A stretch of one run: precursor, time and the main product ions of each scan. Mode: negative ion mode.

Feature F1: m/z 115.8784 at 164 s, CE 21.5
70.6821;90
99.9244;1000

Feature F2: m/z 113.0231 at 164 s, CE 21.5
68.9942;1000

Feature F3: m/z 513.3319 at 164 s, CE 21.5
163.0326;194
165.9781;51
279.2444;32
288.2927;1000
343.9074;37
353.2110;108
428.2038;34
513.3317;729

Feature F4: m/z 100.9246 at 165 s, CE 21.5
99.9244;308
100.8980;6
100.9246;302
100.9321;1000
100.9629;8

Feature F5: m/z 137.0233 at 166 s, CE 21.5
66.9155;56
84.0717;66
84.0941;54
93.0331;735
110.0967;62
118.1492;49
137.0235;1000

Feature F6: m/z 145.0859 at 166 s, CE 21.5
99.9244;67
100.9322;377
101.9324;40
115.9194;1000
116.9195;104
116.9273;43

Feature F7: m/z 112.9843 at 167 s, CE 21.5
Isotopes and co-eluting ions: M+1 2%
68.9942;1000
112.9843;96

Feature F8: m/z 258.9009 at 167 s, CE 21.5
68.9277;51
99.9243;42
200.8583;1000

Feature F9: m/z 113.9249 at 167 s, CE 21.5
68.9943;137
69.0549;18
69.0591;95
69.9976;135
97.9299;112
113.9249;1000

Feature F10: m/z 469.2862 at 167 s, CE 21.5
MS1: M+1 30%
131.0602;1000
163.0325;33
337.2177;399
469.2870;116

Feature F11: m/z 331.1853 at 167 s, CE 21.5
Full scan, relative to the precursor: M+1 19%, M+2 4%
147.0553;79
162.0250;50
163.0326;453
240.8256;25
269.2021;21
303.1901;264
331.1851;1000

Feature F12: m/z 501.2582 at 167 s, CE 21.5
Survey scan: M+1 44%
147.0551;44
163.0326;1000

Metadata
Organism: Solanum lycopersicum
MS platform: Thermo Q Exactive Plus Orbitrap
Method: C30 reversed phase, negative mode
Material: roots
Treatment: control (no waterlogging)
Extract: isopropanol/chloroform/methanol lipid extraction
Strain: Moneymaker
Sample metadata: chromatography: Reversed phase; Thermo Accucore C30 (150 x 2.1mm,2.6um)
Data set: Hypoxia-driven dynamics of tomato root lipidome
